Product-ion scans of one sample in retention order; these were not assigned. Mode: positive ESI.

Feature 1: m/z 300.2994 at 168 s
102.999: 265
109.072: 274
133.104: 260
140.144: 847
149.062: 284
160.991: 245
162.974: 240
171.125: 255
176.978: 260
188.066: 240
195.097: 779
197.112: 240
219.098: 514
220.100: 999
229.068: 255
238.088: 265
240.987: 372
245.973: 240
263.737: 240
281.149: 240
286.107: 260
298.310: 412

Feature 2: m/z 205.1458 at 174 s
125.987: 234
141.077: 239
145.104: 263
149.095: 278
153.004: 234
160.019: 244
160.049: 258
160.999: 283
162.020: 268
162.974: 399
163.015: 268
163.945: 248
167.077: 336
175.201: 273
178.120: 999
180.997: 278
183.047: 239
184.042: 288
192.017: 307
196.998: 244
199.000: 234
202.103: 239

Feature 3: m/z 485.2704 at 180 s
131.058: 272
147.113: 311
158.079: 311
268.119: 289
270.186: 350
325.186: 294
337.255: 622
338.174: 283
412.283: 594
413.268: 999
414.271: 361
419.201: 283
430.289: 560
438.123: 294
442.273: 300
456.267: 278
463.132: 278
466.321: 527
470.290: 960
476.290: 305
476.784: 294
483.280: 278

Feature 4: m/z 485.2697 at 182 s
183.120: 464
184.066: 437
215.154: 580
227.137: 455
238.074: 517
276.165: 473
278.093: 500
285.098: 446
291.158: 526
314.030: 437
326.889: 446
339.130: 464
343.206: 428
370.173: 446
386.228: 437
389.221: 446
393.114: 535
394.140: 428
403.902: 446
470.285: 999
483.210: 500
483.254: 580

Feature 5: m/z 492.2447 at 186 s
202.115: 879
261.106: 735
263.070: 453
263.096: 581
263.123: 999
272.103: 410
281.094: 410
288.923: 470
307.056: 410
311.146: 470
353.169: 418
365.650: 444
397.176: 453
413.258: 546
458.214: 683
459.721: 436
460.230: 581
472.241: 453
477.250: 427
490.194: 683
490.241: 521
490.281: 461

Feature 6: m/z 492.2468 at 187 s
99.083: 481
115.054: 481
130.037: 666
140.994: 481
172.115: 481
183.012: 481
191.040: 518
218.059: 601
247.080: 564
263.125: 583
285.112: 490
288.921: 564
322.307: 509
384.185: 527
406.975: 620
414.727: 500
419.258: 490
451.417: 500
458.238: 639
489.299: 685
490.210: 537
490.255: 999

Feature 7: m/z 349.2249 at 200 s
189.087: 278
195.099: 270
204.090: 166
207.100: 666
209.115: 161
218.075: 158
219.134: 205
235.128: 169
243.132: 227
248.133: 341
260.136: 180
262.155: 366
273.143: 289
273.181: 336
277.140: 158
303.155: 999
304.160: 210
305.166: 237
314.184: 270
330.198: 166
331.186: 366
347.179: 500

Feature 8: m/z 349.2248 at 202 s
99.039: 308
152.084: 294
154.027: 228
165.087: 215
203.101: 225
203.141: 314
207.101: 404
218.125: 261
234.122: 387
244.142: 238
246.128: 215
247.130: 397
260.136: 271
262.154: 777
263.130: 241
273.146: 556
303.154: 999
304.164: 298
331.188: 450
332.194: 840
333.197: 304
347.183: 261

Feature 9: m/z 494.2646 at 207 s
140.908: 398
149.094: 358
181.067: 317
182.070: 317
225.211: 338
237.041: 331
237.971: 338
278.211: 642
279.215: 520
288.920: 344
315.168: 344
316.151: 385
336.381: 338
389.101: 317
419.728: 419
431.241: 331
447.844: 331
450.168: 344
454.234: 331
477.246: 371
483.218: 338
492.213: 999

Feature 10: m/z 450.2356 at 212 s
95.054: 640
152.078: 485
153.065: 504
187.039: 534
189.168: 592
196.058: 669
197.065: 611
219.099: 514
219.137: 524
221.068: 786
276.120: 573
281.078: 573
312.124: 504
333.941: 475
351.377: 534
352.049: 504
364.120: 485
384.211: 747
402.227: 999
420.236: 766
425.296: 495
447.236: 504

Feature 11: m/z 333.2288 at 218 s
100.086: 281
111.028: 312
133.102: 260
149.095: 692
151.117: 328
153.050: 250
179.958: 265
189.128: 666
197.976: 422
213.123: 385
230.060: 250
231.178: 250
233.231: 265
246.272: 276
255.174: 780
272.154: 297
289.214: 520
294.118: 276
295.108: 250
296.141: 265
331.150: 349
331.190: 999

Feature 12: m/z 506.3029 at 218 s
147.066: 302
159.078: 252
164.074: 237
181.073: 292
235.140: 272
250.068: 544
266.060: 282
276.070: 262
287.042: 257
295.057: 440
308.066: 272
313.201: 242
324.062: 509
336.058: 841
350.076: 247
355.893: 247
378.112: 346
400.011: 282
460.186: 999
492.209: 900
493.232: 297
504.740: 252

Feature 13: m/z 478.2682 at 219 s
155.068: 356
165.052: 382
203.028: 391
214.921: 356
215.144: 374
220.968: 391
221.003: 365
248.849: 400
268.069: 426
315.110: 495
339.147: 426
339.216: 382
353.076: 443
354.978: 391
364.197: 426
397.246: 417
409.100: 374
421.235: 400
464.222: 417
474.118: 382
475.309: 365
476.256: 999

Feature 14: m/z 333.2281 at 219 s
117.067: 202
139.007: 207
143.081: 239
170.015: 250
184.987: 239
185.090: 223
188.094: 266
197.135: 223
201.162: 202
203.103: 255
213.993: 207
235.080: 313
261.043: 244
271.163: 260
287.184: 244
295.054: 207
296.114: 207
312.184: 218
313.071: 276
313.183: 282
331.152: 494
331.190: 999

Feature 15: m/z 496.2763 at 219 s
95.091: 71
155.106: 87
202.097: 78
227.133: 60
231.021: 60
238.180: 67
250.941: 60
269.273: 60
300.058: 70
307.243: 60
366.048: 64
396.798: 72
413.264: 67
421.231: 67
426.664: 67
458.265: 68
478.236: 367
480.236: 131
484.671: 68
488.881: 70
493.218: 112
494.223: 999

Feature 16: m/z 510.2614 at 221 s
215.055: 89
231.087: 108
232.059: 104
240.037: 182
242.039: 103
251.031: 114
260.089: 442
295.059: 813
296.059: 111
297.058: 137
327.049: 123
336.061: 461
339.061: 107
350.077: 104
460.186: 363
461.192: 115
462.194: 150
463.194: 116
492.211: 999
493.219: 341
494.208: 427
495.214: 179

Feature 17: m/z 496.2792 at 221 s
170.924: 132
174.052: 110
182.020: 173
198.033: 129
256.032: 112
288.923: 151
318.183: 107
321.235: 117
334.192: 117
344.152: 112
398.147: 107
399.140: 119
438.667: 139
457.192: 110
460.267: 122
478.233: 699
479.232: 385
480.232: 283
481.236: 188
493.217: 185
494.222: 999
494.293: 158

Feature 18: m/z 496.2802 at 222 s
108.056: 125
193.965: 130
201.032: 128
220.001: 119
230.245: 133
317.023: 122
317.172: 119
385.109: 136
389.177: 144
392.142: 183
442.261: 164
453.676: 133
458.738: 130
460.261: 133
478.232: 999
479.237: 330
480.234: 455
484.718: 136
492.389: 130
493.210: 266
494.223: 669
494.395: 211

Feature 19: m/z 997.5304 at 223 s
232.063: 37
240.040: 35
251.031: 30
260.090: 42
261.090: 40
286.052: 31
295.057: 65
336.064: 104
337.060: 50
338.062: 53
406.127: 31
456.316: 28
460.185: 94
478.187: 29
492.212: 150
495.221: 30
496.260: 31
508.157: 42
510.223: 999
511.227: 282
512.220: 402
513.219: 97

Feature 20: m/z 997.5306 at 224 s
179.144: 26
251.030: 48
253.028: 34
260.086: 42
295.055: 108
296.059: 27
297.052: 31
336.062: 125
337.059: 32
338.057: 75
460.186: 41
462.197: 65
478.195: 25
492.212: 113
493.217: 36
494.209: 37
495.210: 26
508.187: 33
510.222: 999
511.226: 361
512.219: 368
513.220: 75

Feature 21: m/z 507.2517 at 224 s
179.143: 102
214.082: 118
218.058: 135
230.076: 161
232.056: 207
232.092: 128
251.031: 318
251.062: 109
252.043: 173
260.090: 434
295.057: 225
321.046: 113
336.060: 999
337.062: 206
340.024: 187
440.186: 103
460.191: 114
462.201: 336
478.197: 162
483.194: 103
492.212: 519
493.211: 228

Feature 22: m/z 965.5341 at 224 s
220.060: 37
260.088: 58
269.024: 36
289.051: 42
336.071: 38
456.234: 34
478.232: 999
479.233: 325
480.229: 316
480.330: 38
481.232: 78
492.211: 450
493.216: 139
494.112: 36
494.215: 262
495.219: 102
496.137: 36
496.228: 92
510.223: 119
511.227: 76
512.221: 106
723.549: 40

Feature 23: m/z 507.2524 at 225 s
147.041: 109
149.020: 103
164.068: 103
214.086: 138
230.079: 192
232.058: 135
240.036: 272
248.092: 132
251.033: 300
260.087: 500
264.008: 127
266.060: 112
294.052: 105
295.058: 268
312.100: 113
322.062: 163
324.064: 132
336.060: 999
337.057: 152
460.189: 161
462.202: 313
492.211: 719

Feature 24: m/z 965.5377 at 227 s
295.055: 45
405.138: 41
460.199: 35
462.235: 35
473.278: 46
478.232: 999
479.236: 212
480.232: 261
481.231: 104
482.232: 41
486.165: 34
487.162: 35
492.210: 340
492.955: 38
493.220: 97
494.215: 191
495.218: 89
496.227: 87
497.257: 43
510.219: 212
512.214: 97
722.753: 33

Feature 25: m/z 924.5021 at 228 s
231.088: 27
295.062: 28
336.057: 66
337.061: 47
338.055: 35
437.192: 489
438.195: 189
439.204: 44
450.203: 33
453.163: 79
460.184: 58
462.201: 52
492.215: 66
494.208: 47
508.183: 60
510.222: 999
511.225: 259
512.221: 429
513.224: 125
514.226: 33
752.335: 30
922.013: 318

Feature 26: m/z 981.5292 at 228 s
172.059: 87
214.087: 82
222.158: 110
336.057: 279
456.215: 99
457.212: 81
458.206: 87
462.201: 79
478.236: 107
479.193: 75
492.211: 630
493.214: 177
494.221: 776
495.231: 207
496.238: 308
497.241: 122
498.239: 82
510.223: 999
511.227: 173
512.216: 192
513.218: 112
529.198: 78

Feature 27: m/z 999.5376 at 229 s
59.003: 60
173.988: 70
186.024: 60
242.039: 56
260.090: 64
296.098: 60
325.068: 59
336.058: 117
460.193: 91
462.204: 90
477.235: 67
492.213: 59
493.213: 97
494.208: 77
510.221: 999
511.228: 214
512.221: 450
513.220: 109
528.188: 67
579.125: 64
738.356: 59
996.580: 60

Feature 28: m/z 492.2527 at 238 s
111.118: 327
143.145: 383
148.090: 219
165.053: 290
183.022: 201
222.181: 208
246.080: 201
278.200: 405
288.923: 271
304.852: 212
312.102: 223
313.100: 349
314.096: 999
317.864: 219
354.125: 212
368.383: 212
377.099: 215
378.186: 208
424.210: 368
455.231: 286
456.236: 375
478.236: 368

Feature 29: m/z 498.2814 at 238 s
127.089: 98
131.082: 101
180.983: 103
185.100: 114
197.206: 92
205.122: 92
239.054: 94
281.134: 92
306.219: 98
312.176: 127
330.196: 87
334.204: 87
339.147: 96
346.194: 114
467.371: 87
469.188: 94
478.232: 289
479.237: 87
481.224: 105
495.117: 87
495.556: 103
496.245: 999

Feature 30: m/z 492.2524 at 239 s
126.100: 180
185.014: 225
218.055: 263
220.058: 346
221.070: 211
268.097: 194
278.207: 418
288.925: 180
306.953: 187
313.102: 183
314.099: 999
317.215: 183
330.093: 273
350.077: 280
355.051: 183
418.093: 180
424.205: 187
434.191: 180
478.234: 256
481.225: 197
482.216: 200
490.244: 190

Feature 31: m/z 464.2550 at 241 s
114.065: 547
146.099: 654
225.073: 535
241.016: 714
292.861: 535
295.117: 535
324.849: 547
325.175: 535
331.934: 618
333.179: 642
340.222: 547
343.006: 607
360.112: 618
379.690: 631
382.471: 547
390.113: 797
399.248: 583
400.179: 559
402.192: 749
410.717: 737
416.354: 571
462.202: 999

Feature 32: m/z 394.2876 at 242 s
121.067: 540
175.073: 540
175.105: 675
177.088: 608
184.972: 621
200.154: 580
213.147: 621
239.085: 540
270.087: 743
294.071: 661
307.093: 702
311.075: 675
318.048: 864
323.176: 540
325.175: 999
325.200: 661
330.652: 635
357.200: 675
365.162: 553
375.197: 567
391.257: 635
392.314: 810

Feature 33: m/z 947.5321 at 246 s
177.160: 80
203.053: 93
406.108: 82
430.417: 76
464.223: 87
476.216: 142
477.213: 78
478.232: 999
479.225: 112
480.227: 351
481.233: 84
492.213: 175
493.212: 78
494.214: 201
495.213: 112
508.197: 146
559.183: 87
636.698: 76
723.310: 80
804.390: 78
852.163: 99
885.874: 78

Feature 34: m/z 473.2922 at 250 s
91.055: 219
109.025: 199
128.025: 211
147.042: 191
164.075: 351
166.057: 183
179.144: 601
198.023: 195
202.047: 226
215.064: 183
216.048: 207
218.034: 297
220.035: 340
248.126: 211
313.139: 207
384.218: 285
388.715: 191
422.208: 999
424.216: 308
438.203: 546
440.200: 273
456.234: 359

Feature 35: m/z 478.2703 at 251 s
189.036: 38
220.027: 40
295.073: 38
308.974: 38
311.961: 45
324.377: 49
336.103: 37
348.008: 41
353.105: 37
369.072: 39
384.225: 61
404.900: 41
423.327: 41
437.686: 37
442.495: 50
447.310: 40
454.938: 37
459.734: 47
471.678: 38
476.216: 999

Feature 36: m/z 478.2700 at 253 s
156.967: 97
301.926: 87
344.972: 88
398.201: 88
450.084: 87
455.117: 84
475.245: 79
476.219: 999

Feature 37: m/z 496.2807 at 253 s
107.121: 173
182.081: 218
195.042: 210
196.066: 192
222.149: 169
237.125: 248
240.036: 162
263.130: 203
269.119: 192
278.212: 293
309.980: 173
339.146: 165
414.260: 177
422.358: 180
425.899: 169
443.950: 173
477.242: 192
478.233: 763
479.234: 282
493.214: 466
493.265: 165
494.219: 999

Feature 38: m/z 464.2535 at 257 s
165.049: 221
191.143: 251
206.991: 231
207.866: 217
234.110: 221
267.733: 266
278.204: 231
281.192: 236
306.239: 231
309.160: 212
319.966: 207
334.053: 226
376.198: 226
385.231: 246
387.999: 221
388.191: 290
395.237: 310
422.211: 221
422.882: 231
438.207: 379
439.206: 310
462.238: 999

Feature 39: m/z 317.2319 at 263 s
136.096: 302
162.896: 295
162.977: 270
176.005: 245
182.111: 295
237.947: 346
240.986: 546
242.001: 270
249.195: 427
255.122: 245
258.119: 283
270.132: 283
273.143: 251
274.087: 251
277.949: 270
287.167: 308
299.198: 408
300.196: 251
310.180: 251
314.308: 289
315.188: 729
315.229: 999

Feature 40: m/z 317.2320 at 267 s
70.050: 149
97.102: 143
135.941: 129
185.006: 136
206.034: 186
219.102: 126
220.935: 166
240.168: 126
240.987: 159
273.926: 146
274.084: 136
280.122: 136
282.137: 156
286.237: 146
292.141: 133
299.198: 999
300.201: 229
301.110: 156
301.169: 139
315.020: 126
315.186: 259
315.226: 879

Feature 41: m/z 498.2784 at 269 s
172.122: 43
199.050: 42
212.101: 48
226.953: 83
297.224: 65
312.092: 51
341.966: 44
380.929: 50
383.146: 45
395.391: 44
419.233: 51
454.158: 43
456.204: 48
456.311: 45
461.263: 45
478.230: 133
479.233: 108
480.235: 82
495.220: 69
495.251: 104
496.244: 999
496.307: 53

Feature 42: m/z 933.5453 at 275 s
338.860: 12
469.259: 11
476.213: 23
477.222: 14
478.071: 14
478.153: 10
478.232: 999
478.357: 11
479.237: 317
480.230: 396
481.232: 87
482.236: 21

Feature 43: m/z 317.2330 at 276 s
299.199: 999
300.201: 149

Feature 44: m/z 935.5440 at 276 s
180.947: 10
339.187: 13
407.893: 11
443.271: 15
458.191: 11
476.221: 17
478.233: 999
478.516: 13
479.236: 397
480.229: 420
481.232: 121
482.233: 46
484.238: 10
836.481: 12

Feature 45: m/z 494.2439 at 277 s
107.086: 95
244.051: 104
252.134: 98
278.210: 113
288.919: 138
289.115: 127
334.172: 100
339.188: 220
346.229: 104
362.349: 133
367.137: 95
371.171: 104
375.141: 124
418.869: 135
422.685: 104
437.175: 107
438.178: 111
449.216: 98
452.066: 129
478.233: 258
480.228: 140
492.218: 999

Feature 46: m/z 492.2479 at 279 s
127.048: 260
140.140: 225
183.022: 225
193.121: 225
254.144: 230
288.921: 387
300.216: 274
333.178: 299
366.253: 264
367.725: 260
405.778: 269
411.181: 284
421.365: 255
427.218: 264
434.197: 230
446.201: 313
447.226: 392
472.715: 289
476.233: 225
478.232: 999
489.135: 240
490.267: 250

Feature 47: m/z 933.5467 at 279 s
158.857: 55
233.030: 43
236.751: 40
297.200: 50
382.212: 42
434.177: 43
458.230: 43
477.064: 50
477.201: 42
478.233: 999
479.237: 213
479.294: 53
480.231: 370
481.231: 137
484.902: 42
524.866: 41
639.245: 52
678.110: 42
842.368: 44
869.432: 40
912.581: 44
929.508: 55

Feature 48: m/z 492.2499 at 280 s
215.070: 762
220.932: 749
222.078: 775
240.989: 644
302.081: 618
307.154: 697
339.185: 618
358.240: 802
410.941: 775
413.191: 710
418.152: 999
422.870: 618
424.217: 644
435.658: 644
440.285: 631
441.819: 657
446.205: 631
446.263: 710
448.203: 894
469.743: 657
470.193: 775
478.227: 802

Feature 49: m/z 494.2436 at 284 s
162.053: 569
189.986: 406
224.972: 453
247.826: 418
264.969: 465
308.757: 406
332.131: 546
448.101: 476
448.270: 441
459.235: 546
460.276: 465
465.246: 418
478.238: 813
489.984: 534
492.211: 999

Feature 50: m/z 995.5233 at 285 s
312.142: 53
386.169: 57
406.147: 58
410.178: 115
432.199: 343
433.204: 169
434.196: 183
438.171: 530
439.172: 146
440.169: 336
456.181: 156
458.178: 139
478.231: 464
494.197: 516
495.200: 81
496.196: 189
540.204: 999
541.207: 299
542.201: 320
543.205: 132
544.202: 77
546.220: 68

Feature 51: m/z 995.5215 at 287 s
432.197: 308
433.199: 100
434.195: 60
438.170: 556
439.171: 112
440.169: 261
441.167: 93
448.194: 48
456.180: 99
457.178: 75
458.183: 49
478.230: 469
480.217: 55
494.193: 496
495.209: 85
496.189: 109
497.196: 75
540.201: 999
541.205: 270
542.198: 267
543.203: 157
544.294: 68

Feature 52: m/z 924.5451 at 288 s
370.237: 31
406.219: 33
422.195: 27
424.224: 508
425.226: 78
426.222: 99
456.250: 999
457.252: 152
458.250: 107
459.212: 25
459.248: 28
467.733: 25
475.222: 254
475.724: 67
476.230: 28
478.225: 27
494.201: 28
695.343: 31
695.855: 38
696.850: 24
702.843: 103
703.349: 64

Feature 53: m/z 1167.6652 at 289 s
424.223: 714
425.227: 387
456.248: 607
457.250: 395
458.248: 381
478.223: 251
483.211: 931
483.715: 700
484.208: 807
484.711: 260
485.211: 330
510.168: 999
511.170: 254
512.165: 370
518.169: 250
520.170: 229
710.832: 925
711.333: 618
711.832: 537
712.333: 627
712.832: 501
713.334: 458

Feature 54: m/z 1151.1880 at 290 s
424.223: 199
438.175: 101
456.250: 206
467.234: 321
467.736: 180
468.233: 543
468.731: 347
469.234: 93
469.738: 136
475.223: 999
475.727: 195
476.221: 206
478.218: 101
479.215: 103
494.196: 114
695.853: 189
696.362: 129
696.847: 145
702.845: 379
703.346: 372
703.841: 94
925.498: 106

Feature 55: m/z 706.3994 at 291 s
388.247: 64
424.223: 298
425.230: 75
426.221: 124
432.197: 103
438.170: 121
439.172: 61
440.168: 74
456.250: 132
458.224: 96
475.224: 867
475.726: 444
476.223: 999
476.724: 477
477.221: 445
477.722: 136
494.195: 148
496.198: 61
703.346: 81
703.848: 89
704.347: 122
704.845: 68

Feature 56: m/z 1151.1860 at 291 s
424.224: 66
452.217: 62
456.250: 151
467.235: 262
467.734: 143
468.231: 282
468.732: 297
469.237: 131
469.740: 100
475.225: 999
475.722: 261
476.220: 120
494.194: 61
694.858: 158
695.356: 82
695.857: 127
696.359: 119
696.853: 100
702.843: 433
703.350: 132
924.480: 76
930.465: 71

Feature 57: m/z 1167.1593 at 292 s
424.227: 608
425.228: 399
426.221: 561
456.250: 980
458.246: 325
476.223: 334
476.727: 443
477.220: 654
483.210: 535
483.713: 407
484.213: 657
484.710: 377
510.169: 999
512.168: 338
705.844: 301
710.832: 579
711.332: 482
711.837: 858
712.333: 450
712.838: 669
713.332: 450
713.835: 235

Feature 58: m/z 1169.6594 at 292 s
388.247: 254
420.271: 429
424.227: 630
455.240: 333
456.252: 649
458.250: 318
483.212: 592
483.712: 578
484.211: 812
484.713: 362
510.170: 546
512.168: 356
513.172: 418
518.176: 278
710.839: 722
711.338: 265
711.834: 999
712.335: 598
712.832: 727
713.335: 310
713.841: 313
714.831: 316

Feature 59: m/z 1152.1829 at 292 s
438.171: 32
456.253: 77
457.250: 39
458.241: 37
467.240: 68
467.737: 54
468.234: 136
468.735: 60
469.231: 43
475.226: 999
475.726: 326
476.225: 230
476.730: 71
494.198: 57
694.854: 39
695.858: 42
696.357: 41
697.357: 39
702.848: 352
703.350: 160
703.847: 152
704.345: 44

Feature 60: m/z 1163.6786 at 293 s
424.225: 63
456.253: 129
457.254: 59
458.249: 54
475.225: 670
475.727: 440
476.225: 999
476.726: 474
477.224: 327
477.724: 142
478.226: 54
483.210: 49
494.198: 61
702.847: 120
703.349: 221
703.848: 310
704.349: 278
704.846: 286
705.347: 136
705.844: 96
711.331: 44
711.827: 51

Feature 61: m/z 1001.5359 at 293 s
432.197: 21
433.210: 27
434.190: 32
438.170: 65
440.170: 75
441.168: 22
478.233: 999
479.237: 230
480.231: 317
480.295: 26
481.234: 46
494.193: 27
495.200: 31
496.200: 50
498.193: 45
540.201: 135
541.205: 66
542.202: 128
543.205: 80
544.208: 33
546.224: 79
547.220: 23

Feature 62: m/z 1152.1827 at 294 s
424.225: 67
456.251: 106
467.235: 127
467.738: 80
468.235: 164
469.239: 50
469.741: 56
475.226: 999
475.727: 499
476.223: 420
476.725: 90
477.222: 49
478.224: 89
494.199: 111
695.849: 48
696.858: 65
702.848: 503
703.349: 133
703.844: 173
704.350: 93
923.993: 49
930.455: 67

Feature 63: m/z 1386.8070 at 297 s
456.248: 33
475.224: 999
475.726: 431
476.224: 703
476.725: 302
477.224: 248
477.722: 107
478.224: 33
702.844: 165
703.348: 96
703.846: 126
704.348: 119
704.846: 117
705.346: 56
705.849: 28
930.463: 57
930.973: 53
931.470: 84
931.966: 71
932.463: 69
932.963: 56
933.467: 47

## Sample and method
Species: Cyanobacteria
Instrument: maXis
Preparation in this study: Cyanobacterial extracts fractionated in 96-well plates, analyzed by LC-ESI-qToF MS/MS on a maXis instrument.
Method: LC-ESI-qToF MS/MS, maXis
Study: Cyanobacteria
MassIVE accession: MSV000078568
